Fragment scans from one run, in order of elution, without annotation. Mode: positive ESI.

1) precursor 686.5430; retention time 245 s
(133.0501, 100) (683.4121, 68) (89.0154, 67) (177.0807, 66)
(613.2739, 60) (669.3351, 51) (683.3686, 35) (683.4673, 33)
(187.0825, 33) (296.2791, 33) (684.4541, 31) (355.0558, 29)
(169.0579, 27) (357.1367, 26) (105.0294, 24) (603.4388, 24)
(131.0466, 23) (86.9958, 21) (626.3362, 21) (193.0556, 21)
(683.5370, 20) (475.3523, 19) (361.2308, 19) (107.0305, 18)
(265.1438, 18) (293.1190, 18) (144.0141, 18) (211.2179, 18)
(343.1149, 18) (369.1670, 18) (83.0405, 17) (297.2786, 17)
(311.1199, 17) (137.0601, 17) (97.0599, 16) (121.0614, 16)

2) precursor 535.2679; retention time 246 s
(535.2670, 100) (533.3824, 13) (123.0424, 10) (507.2838, 10)
(533.3392, 10) (533.2522, 9) (435.2472, 8) (282.2647, 8)
(447.2157, 7) (532.3943, 6) (505.4326, 6) (97.0219, 5)
(283.2450, 5) (473.2354, 5) (401.1841, 5) (493.2702, 5)
(124.0490, 5) (283.2689, 5) (399.2955, 4) (475.3628, 4)
(335.1351, 4) (109.0237, 4) (193.1705, 4) (461.2323, 4)
(532.3584, 4) (111.0400, 4) (269.1148, 4) (255.0669, 4)
(377.2097, 4) (323.1739, 4) (506.4374, 4) (336.3093, 4)
(287.1803, 4) (112.0432, 3) (237.0871, 3) (89.0156, 3)

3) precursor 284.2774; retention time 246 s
(284.2776, 100) (102.0502, 11) (88.0314, 9) (116.0683, 4)
(172.1396, 3) (186.1576, 2) (130.0877, 2) (97.0587, 2)
(95.0420, 2) (144.1032, 2) (89.0371, 2) (71.0363, 1)
(121.0657, 1) (97.0215, 1) (158.1250, 1) (85.0562, 1)
(214.1927, 1) (74.0125, 1) (71.9965, 1) (100.0342, 1)
(139.0772, 1) (93.0243, 1) (149.1047, 1) (79.0074, 1)
(125.0227, 1) (200.1764, 1) (242.2252, 1) (99.0397, 1)
(114.0501, 1) (202.0955, 1) (181.1284, 1) (69.0219, 1)
(109.0588, 1) (111.0760, 1) (177.1334, 1) (111.0410, 1)

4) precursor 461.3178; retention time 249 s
(461.3184, 100) (335.1687, 7) (181.0932, 4) (459.3279, 4)
(155.0367, 4) (321.1918, 2) (459.2549, 2) (81.0244, 2)
(161.0622, 2) (123.0427, 2) (156.0432, 2) (95.0427, 1)
(297.2624, 1) (458.3531, 1) (175.0830, 1) (402.2185, 1)
(124.0492, 1) (458.2391, 1) (125.0577, 1) (255.1038, 1)
(142.0963, 1) (275.1832, 1) (403.2166, 1) (117.0326, 1)
(245.1157, 1) (121.0649, 1) (302.1383, 1) (127.0400, 1)
(145.0660, 1) (147.0816, 1) (109.0607, 1) (345.1430, 1)
(137.0624, 1) (287.1380, 1) (137.0245, 1) (112.0113, 1)

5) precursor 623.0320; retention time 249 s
(540.0031, 100) (623.0330, 99) (477.9837, 36) (558.0139, 32)
(475.9881, 24) (393.9610, 18) (455.9807, 14) (413.9683, 13)
(541.0052, 12) (415.9639, 11) (331.9389, 9) (351.9491, 7)
(289.9253, 6) (478.9837, 5) (457.9771, 5) (353.9400, 5)
(373.9512, 5) (186.0836, 4) (284.2769, 4)

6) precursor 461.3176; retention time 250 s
(461.3181, 100) (321.1890, 4) (335.1714, 3) (181.0918, 2)
(459.3094, 1) (459.2615, 1) (322.1943, 1) (156.0400, 1)
(119.0477, 1) (109.0254, 1) (237.0871, 1) (195.0432, 1)
(127.0398, 1) (385.2290, 1) (123.0428, 1) (155.0338, 1)

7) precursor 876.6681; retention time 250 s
(133.0503, 100) (89.0160, 62) (177.0825, 56) (876.6687, 31)
(461.3196, 21) (221.1125, 15) (269.2639, 14) (86.9999, 12)
(859.6361, 11) (873.5828, 11) (141.1293, 10) (169.1623, 10)
(179.1014, 10) (463.3317, 9) (131.0345, 9) (357.3210, 9)
(437.2072, 8) (874.5961, 8) (178.0855, 7) (85.0575, 7)
(175.0650, 7) (441.2596, 7) (251.1084, 7) (99.0772, 7)
(462.3205, 7) (313.2969, 7) (874.5018, 6) (860.6498, 6)
(83.0398, 6) (635.3839, 6) (90.0185, 5) (117.0527, 5)
(161.0863, 5) (439.2120, 5) (309.1598, 5) (473.2273, 5)

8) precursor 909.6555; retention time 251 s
(909.6557, 100) (907.6384, 14) (173.1238, 2) (461.3175, 1)
(115.0711, 1) (905.6923, 1) (906.5455, 1)

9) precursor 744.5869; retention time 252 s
(133.0502, 100) (89.0159, 62) (177.0829, 54) (744.5859, 29)
(727.5589, 19) (85.0559, 13) (221.1157, 13) (313.2918, 12)
(225.2348, 9) (742.5099, 9) (357.3256, 9) (86.9995, 8)
(134.0560, 7) (175.0669, 6) (161.0873, 6) (461.3126, 5)
(131.0353, 5) (71.0368, 4) (137.0225, 4) (117.0542, 4)
(111.0764, 4) (127.1114, 4) (309.1739, 4) (503.3024, 4)
(728.5664, 4) (113.0923, 4) (269.2234, 4) (141.1287, 3)
(195.0988, 3) (169.1654, 3) (742.5605, 3) (178.0859, 3)
(265.1450, 3) (135.0667, 3) (107.0311, 3) (741.4250, 3)

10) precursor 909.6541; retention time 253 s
(907.6407, 100) (909.6525, 74) (461.3214, 3)

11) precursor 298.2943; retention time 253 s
(298.2942, 100) (130.0858, 32) (135.0811, 9) (200.2078, 8)
(109.0591, 5) (102.0483, 5) (296.2812, 4) (116.0686, 4)
(125.0576, 4) (124.0472, 4) (137.0620, 3) (147.0469, 3)
(132.0262, 3) (110.0647, 3) (143.0520, 3) (81.0164, 3)
(296.1766, 3) (161.0661, 3) (123.0782, 3)

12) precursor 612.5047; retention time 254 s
(133.0502, 100) (355.0576, 56) (89.0157, 51) (177.0822, 46)
(609.3389, 32) (610.3434, 31) (284.9906, 24) (223.0392, 23)
(359.0168, 21) (595.4752, 20) (85.0562, 17) (356.0570, 17)
(371.0903, 16) (299.0429, 15) (612.5018, 13) (357.0557, 13)
(313.2945, 12) (221.1153, 11) (225.0215, 11) (609.5300, 9)
(357.3198, 8) (372.0888, 8) (360.0179, 8) (117.0531, 7)
(172.0674, 7) (303.0051, 7) (610.5361, 7) (225.2329, 7)
(300.0447, 6) (155.1473, 6) (224.0432, 6) (237.0848, 6)
(371.2198, 6) (134.0519, 6) (97.0585, 6) (131.0361, 6)

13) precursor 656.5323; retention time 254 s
(133.0514, 100) (89.0166, 46) (177.0825, 31) (654.3496, 30)
(654.4519, 26) (217.0806, 22) (237.0880, 20) (235.1048, 18)
(343.1218, 18) (653.4510, 18) (113.0183, 17) (130.0508, 16)
(599.4529, 16) (123.0081, 16) (323.0712, 16) (123.0800, 15)
(137.0251, 15) (207.0768, 15) (181.0576, 15) (461.3194, 15)
(137.0568, 14) (295.1330, 14) (175.1051, 13) (653.5210, 13)
(124.9814, 13) (195.1119, 13) (311.2789, 12) (353.1441, 12)
(85.0547, 12) (197.0505, 12) (309.2679, 12) (387.2132, 12)
(139.0737, 12) (277.1170, 12) (125.0654, 12) (155.1479, 11)

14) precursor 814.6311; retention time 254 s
(133.0502, 100) (177.0835, 67) (461.3109, 54) (89.0146, 46)
(197.0506, 41) (221.1142, 39) (193.0546, 32) (797.6039, 32)
(367.1667, 29) (87.0005, 29) (379.1548, 27) (814.6351, 27)
(812.4457, 25) (811.6498, 22) (381.1715, 22) (812.5421, 21)
(125.0940, 20) (145.0703, 20) (289.0854, 19) (811.5775, 18)
(171.0710, 18) (409.2323, 17) (123.0467, 17) (267.1046, 17)
(337.1899, 16) (175.1033, 16) (97.0579, 16) (401.1736, 15)
(253.0844, 15) (811.4598, 15) (812.6427, 15) (277.2664, 15)
(328.1161, 15) (194.1681, 14) (439.3068, 14) (508.3199, 14)

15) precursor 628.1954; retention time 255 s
(355.0583, 100) (299.0450, 73) (223.0399, 57) (284.9916, 46)
(356.0584, 39) (359.0167, 34) (225.0210, 33) (357.0558, 26)
(371.0897, 18) (285.9934, 15) (224.0428, 14) (300.0461, 13)
(301.0435, 12) (303.0053, 12) (373.0714, 11) (429.0814, 11)
(72.9995, 11) (167.0262, 10) (360.0192, 10) (286.9935, 8)
(297.0645, 7) (281.0322, 7) (226.0204, 7) (372.0917, 6)
(361.0179, 5) (266.9785, 5) (91.0138, 5) (341.0066, 5)
(304.0091, 5) (358.0536, 5) (626.4210, 4) (149.0115, 4)
(625.3860, 4) (374.0665, 4) (625.3256, 4) (227.0150, 3)

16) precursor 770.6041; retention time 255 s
(133.0502, 100) (461.3188, 68) (89.0158, 48) (177.0833, 41)
(329.1426, 40) (770.6000, 33) (167.0757, 31) (768.4985, 27)
(767.6364, 18) (199.1068, 17) (185.0886, 17) (221.1165, 16)
(115.0353, 16) (184.0432, 15) (83.0393, 15) (223.0737, 14)
(337.1530, 14) (123.0801, 13) (95.0429, 13) (237.0885, 13)
(117.0537, 12) (195.0769, 12) (123.0409, 11) (111.0421, 11)
(504.2932, 11) (767.5097, 10) (339.3121, 10) (111.0759, 10)
(161.0871, 10) (724.4955, 10) (437.2058, 10) (369.2106, 9)
(125.0559, 9) (327.1902, 9) (139.0406, 9) (462.3152, 9)

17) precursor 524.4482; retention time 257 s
(521.2639, 100) (522.5943, 75) (522.2728, 63) (97.0235, 54)
(133.0484, 47) (493.2784, 45) (177.0827, 44) (521.3380, 44)
(123.0792, 35) (265.0832, 30) (237.0488, 29) (223.0692, 29)
(368.3416, 28) (522.4202, 28) (133.0681, 27) (251.1071, 27)
(522.3681, 27) (183.0707, 27) (197.0962, 27) (235.1058, 26)
(109.0611, 26) (165.0613, 26) (199.0673, 25) (177.1349, 24)
(447.4034, 24) (159.0853, 23) (186.0809, 23) (255.0969, 23)
(401.2951, 23) (101.0177, 22) (149.0625, 22) (239.1863, 22)
(113.0195, 22) (311.1317, 22) (214.0545, 21) (139.0786, 21)

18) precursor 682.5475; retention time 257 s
(679.5817, 100) (680.5911, 52) (495.2641, 20) (133.0507, 20)
(397.3203, 17) (679.4578, 16) (343.1190, 15) (552.3358, 15)
(607.3987, 13) (661.2706, 13) (680.3877, 10) (439.1918, 10)
(551.3262, 10) (177.0850, 10) (411.2951, 9) (608.3893, 8)
(123.0797, 8) (496.2621, 8) (663.4543, 7) (329.1441, 7)
(680.4607, 7) (313.1336, 6) (383.1302, 6) (233.0957, 6)
(416.1970, 6) (89.0145, 6) (181.0547, 6) (237.0930, 6)
(296.2759, 5) (662.2766, 5) (335.2033, 5) (281.0861, 5)
(131.0424, 5) (427.1875, 5) (215.0643, 5) (365.1857, 5)

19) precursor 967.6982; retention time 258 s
(967.6965, 100) (965.6841, 7) (115.0723, 3) (174.1280, 2)
(173.1222, 2) (461.3206, 1) (963.7518, 1) (964.7246, 1)
(339.1269, 1) (233.1540, 1) (116.0756, 1) (139.0363, 1)
(254.0919, 1) (289.2233, 1) (505.3264, 1) (144.0011, 1)

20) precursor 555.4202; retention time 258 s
(555.4210, 100) (553.3332, 5) (553.4023, 3) (553.2972, 3)
(553.4412, 3) (133.0495, 2) (197.0511, 2) (209.0515, 2)
(123.0042, 2) (211.0727, 2) (323.1319, 1) (309.1494, 1)
(365.1440, 1) (207.0723, 1) (253.1179, 1) (181.0567, 1)
(193.0569, 1) (253.0867, 1) (293.1148, 1) (324.1260, 1)
(195.0712, 1) (177.0591, 1) (177.0815, 1) (267.0958, 1)
(281.0856, 1) (95.0425, 1) (279.1045, 1) (121.0629, 1)
(227.0157, 1) (309.1121, 1) (293.1568, 1) (297.2682, 1)
(135.0842, 1) (353.1821, 1) (427.2306, 1) (482.3894, 1)

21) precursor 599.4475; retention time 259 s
(599.4493, 100) (283.2447, 32) (597.3516, 22) (597.4588, 18)
(597.5651, 18) (597.2793, 13) (148.9858, 12) (193.0215, 11)
(155.0735, 10) (223.0701, 10) (191.0302, 9) (151.1154, 8)
(375.1670, 8) (139.0392, 8) (107.0458, 7) (121.0260, 7)
(209.0535, 7) (149.1030, 7) (192.0258, 6) (224.0437, 6)
(387.1493, 6) (309.1360, 6) (177.0687, 6) (207.0786, 6)
(113.0199, 6) (255.2084, 6)

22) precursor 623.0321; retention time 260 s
(623.0317, 100) (540.0029, 94) (558.0129, 27) (477.9843, 23)
(393.9599, 18) (475.9868, 17) (455.9804, 15) (415.9650, 14)
(413.9677, 12) (541.0089, 10) (457.9740, 9) (351.9456, 8)
(331.9394, 8) (596.1827, 7) (621.4237, 6) (564.1630, 6)
(289.9276, 5) (353.9441, 5) (559.0160, 4) (269.9196, 4)
(352.9351, 4) (309.9368, 4) (478.9821, 3)

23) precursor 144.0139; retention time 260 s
(112.9893, 100) (126.0010, 45) (144.0140, 45) (111.9811, 42)
(121.9285, 24) (80.0023, 8) (70.9474, 7) (113.9942, 6)
(114.9863, 5) (103.9144, 4)

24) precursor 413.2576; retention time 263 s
(413.2584, 100) (301.1261, 55) (188.9879, 20) (302.1272, 14)
(411.3354, 14) (170.9757, 13) (371.1533, 9) (258.1089, 9)
(209.0520, 8) (153.0586, 7) (223.0690, 7) (163.0428, 5)
(279.1385, 4) (183.0359, 4) (107.0439, 4) (145.0686, 4)
(139.0380, 4) (95.0076, 3) (289.8541, 3) (115.0383, 3)
(251.0670, 3) (124.9835, 3) (281.0828, 3) (167.1195, 3)

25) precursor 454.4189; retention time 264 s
(270.2965, 100) (184.1049, 90) (413.2575, 86) (138.0933, 72)
(408.4133, 32) (301.1278, 27) (414.2618, 26) (268.2838, 23)
(271.3009, 20) (185.1073, 16) (121.0603, 15) (166.0910, 15)
(85.0559, 14) (209.0502, 14) (155.0385, 13) (436.4046, 12)
(123.0048, 12) (123.0790, 12) (269.2842, 9) (302.1278, 9)
(137.0979, 9) (451.3716, 9) (169.0169, 9) (409.4184, 9)
(431.2664, 8) (137.0608, 8) (97.0604, 7) (193.0565, 7)
(177.0979, 7) (109.0628, 7) (95.0430, 6) (437.4086, 6)
(220.0804, 6) (265.1196, 6) (339.3315, 6) (249.0909, 6)

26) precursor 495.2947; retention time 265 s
(495.2950, 100) (493.2379, 4) (123.0049, 4) (158.1243, 3)
(493.3129, 3) (123.0427, 3) (251.1045, 2) (307.1432, 2)
(179.0401, 2) (351.1628, 2) (435.2304, 2) (107.0451, 1)
(237.0901, 1) (147.0815, 1) (212.2110, 1) (139.0395, 1)
(124.0127, 1) (165.0580, 1) (309.1498, 1) (249.0875, 1)
(235.1081, 1) (209.0538, 1) (133.0641, 1) (102.0831, 1)
(479.1975, 1) (225.0482, 1) (220.0933, 1) (99.0013, 1)
(137.0225, 1) (493.3809, 1)

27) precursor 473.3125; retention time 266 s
(361.1806, 100) (305.1144, 63) (249.0458, 47) (362.1851, 32)
(417.2469, 25) (471.3640, 16) (135.0483, 15) (437.3568, 12)
(306.1141, 10) (197.0525, 9) (470.3356, 7) (470.3757, 7)
(123.0048, 7) (418.2463, 6) (145.0671, 6) (137.0265, 6)
(143.0678, 6) (471.2619, 6) (193.0602, 6) (179.0374, 6)
(135.0808, 5) (419.2700, 5) (259.1145, 5) (196.0815, 5)
(133.0235, 5) (144.0165, 5) (102.9958, 5) (169.0584, 5)
(309.1200, 5) (83.0369, 5) (177.0600, 5) (181.0529, 5)
(415.2786, 5) (223.0649, 5)

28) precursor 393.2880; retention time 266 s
(148.9895, 100) (391.2003, 19) (149.9935, 18) (167.0057, 13)
(97.0233, 10) (391.2401, 8) (95.0426, 7) (307.1397, 7)
(223.0706, 7) (130.0502, 7) (133.0660, 7) (193.0564, 6)
(333.1976, 6) (109.0603, 6) (137.0813, 5) (97.0600, 5)
(377.1618, 5) (124.9832, 5) (335.1686, 5) (303.2080, 5)
(123.0400, 4) (234.2082, 4)

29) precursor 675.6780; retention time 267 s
(338.3307, 100) (309.2612, 75) (673.4832, 67) (337.2983, 66)
(495.2607, 40) (97.0206, 35) (89.0171, 34) (551.3276, 34)
(179.0461, 32) (467.3719, 31) (237.0902, 30) (137.0239, 28)
(340.3409, 27) (278.1703, 27) (183.0323, 27) (607.3853, 27)
(672.5593, 27) (672.3990, 26) (123.0398, 25) (281.2278, 24)
(235.1106, 24) (253.0843, 23) (614.4730, 23) (209.0494, 23)
(369.1821, 23) (673.3342, 22) (291.2160, 22) (327.1277, 22)
(165.0199, 21) (267.0996, 21) (113.0177, 21) (137.0604, 21)
(221.0931, 20) (567.4537, 20) (95.0421, 20) (141.0576, 20)

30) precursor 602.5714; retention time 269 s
(283.2454, 100) (284.2493, 18) (311.2796, 6) (255.2118, 6)
(285.2520, 2) (312.2829, 2)

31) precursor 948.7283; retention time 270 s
(133.0502, 100) (177.0812, 51) (89.0161, 51) (948.7142, 48)
(865.6375, 48) (866.6313, 37) (131.0329, 18) (239.1242, 14)
(341.3292, 13) (931.7046, 13) (309.1789, 13) (175.0674, 12)
(151.0815, 12) (327.1830, 12) (253.2687, 11) (85.0596, 11)
(181.0543, 11) (563.3738, 10) (932.6951, 10) (123.0015, 10)
(311.1415, 10)

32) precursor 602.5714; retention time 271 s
(283.2460, 100) (284.2490, 20) (311.2797, 8) (255.2116, 6)
(312.2824, 2)

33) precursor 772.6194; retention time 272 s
(133.0502, 100) (89.0160, 61) (177.0835, 50) (772.6196, 32)
(755.5911, 13) (221.1148, 13) (117.0531, 11) (85.0561, 11)
(341.3273, 10) (385.3567, 7) (265.1449, 7) (503.3029, 6)
(756.5979, 6) (134.0539, 6) (131.0354, 5) (71.0370, 5)
(239.1257, 5) (113.0935, 5) (297.2999, 5) (97.0592, 5)
(86.9990, 5) (178.0863, 5) (155.1467, 4) (309.1741, 4)
(253.2693, 4) (107.0300, 4) (342.3310, 4) (111.0759, 4)
(98.0623, 4) (99.0761, 4) (327.1853, 3) (211.2177, 3)
(197.1998, 3) (141.1305, 3) (353.2060, 3) (175.0661, 3)

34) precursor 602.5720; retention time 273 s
(283.2461, 100) (284.2493, 19) (311.2802, 7) (255.2123, 6)
(285.2526, 2)

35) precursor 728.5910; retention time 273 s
(133.0505, 100) (177.0834, 60) (89.0159, 54) (728.5919, 29)
(711.5677, 20) (341.3283, 16) (685.4371, 16) (85.0562, 14)
(712.5676, 12) (221.1142, 11) (686.4431, 9) (175.0662, 8)
(297.3018, 8) (117.0521, 7) (459.2749, 6) (253.2669, 6)
(385.3644, 6) (726.5141, 6) (127.1125, 5) (111.0771, 5)
(113.0945, 5) (178.0864, 5) (134.0533, 5) (342.3321, 5)
(283.1587, 4) (141.1282, 4) (131.0352, 4) (265.1476, 4)
(415.2469, 3) (371.2184, 3) (97.0595, 3) (155.1468, 3)
(309.1745, 3) (161.0858, 3) (183.1837, 3) (86.9995, 3)

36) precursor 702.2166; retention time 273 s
(355.0580, 100) (299.0457, 65) (359.0172, 63) (223.0405, 58)
(284.9925, 44) (297.2628, 41) (356.0580, 29) (357.0569, 26)
(167.0239, 23) (225.0211, 22) (371.0906, 22) (429.0807, 21)
(360.0155, 18) (300.0471, 18) (297.0675, 12) (303.0036, 12)
(224.0412, 12) (361.0159, 12) (301.0443, 9) (285.9937, 9)
(372.0922, 9) (91.0142, 9) (269.2301, 9) (373.0799, 8)
(510.4818, 8) (430.0796, 7) (358.0608, 6) (286.9927, 6)
(226.0209, 6) (72.9989, 6) (341.0036, 5) (699.4057, 5)
(281.0336, 5) (431.0802, 4) (375.0662, 4) (149.0117, 4)

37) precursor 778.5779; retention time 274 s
(778.5784, 100) (197.0480, 6) (690.5208, 6) (776.5239, 6)
(184.0465, 5) (133.0521, 4) (127.0401, 4) (357.1508, 4)
(123.0050, 4) (195.0668, 4) (137.0970, 3) (103.0342, 3)
(489.2353, 3) (211.1088, 3) (227.1022, 3) (123.0427, 3)
(89.0169, 3) (297.1049, 3) (360.3132, 3) (175.1028, 3)
(775.4108, 3) (122.0395, 3) (197.0895, 3) (267.0944, 3)

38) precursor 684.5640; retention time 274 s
(133.0501, 100) (89.0159, 60) (177.0826, 48) (667.5416, 25)
(341.3318, 12) (684.5594, 11) (85.0563, 10) (415.2470, 10)
(155.1486, 9) (221.1155, 8) (134.0537, 6) (371.1492, 6)
(385.3517, 6) (253.2688, 6) (351.2875, 5) (117.0532, 5)
(125.0957, 5) (183.1835, 5) (327.1878, 5) (496.2690, 5)
(371.2193, 4) (178.0860, 4) (135.0672, 4) (169.1671, 4)
(551.3213, 4) (127.1111, 4) (113.0909, 4) (668.5396, 4)
(225.0866, 4) (97.0591, 4) (71.0376, 3) (86.9999, 3)
(239.1259, 3) (131.0330, 3) (323.1323, 3) (681.4029, 3)

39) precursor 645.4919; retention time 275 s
(645.4916, 100) (283.2453, 13) (284.2497, 3) (311.2794, 1)
(255.2132, 1)

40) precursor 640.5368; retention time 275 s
(133.0501, 100) (283.2468, 81) (89.0158, 45) (177.0831, 42)
(487.3044, 29) (473.2865, 25) (505.3125, 16) (209.0933, 16)
(371.2188, 15) (177.0627, 15) (201.1413, 13) (341.3268, 12)
(623.5184, 11) (241.0863, 10) (85.0566, 9) (149.0634, 9)
(95.0428, 9) (441.2580, 8) (97.0582, 8) (488.3041, 8)
(99.0754, 8) (134.0537, 7) (442.2613, 7) (195.0752, 7)
(221.1136, 7) (624.5193, 7) (459.3158, 7) (640.5369, 7)
(474.2925, 7) (413.2630, 7) (227.1042, 7) (117.0532, 6)
(311.2787, 6) (199.0512, 6) (506.3184, 6) (255.2101, 6)

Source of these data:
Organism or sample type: Pseudo-nitzschia multistriata
Acquired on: impact HD
Sample: extract: methanol; C18 solid phase extraction; material: culture supernatant (exometabolome)
Study: Pseudo-nitzschia multistriata
Repository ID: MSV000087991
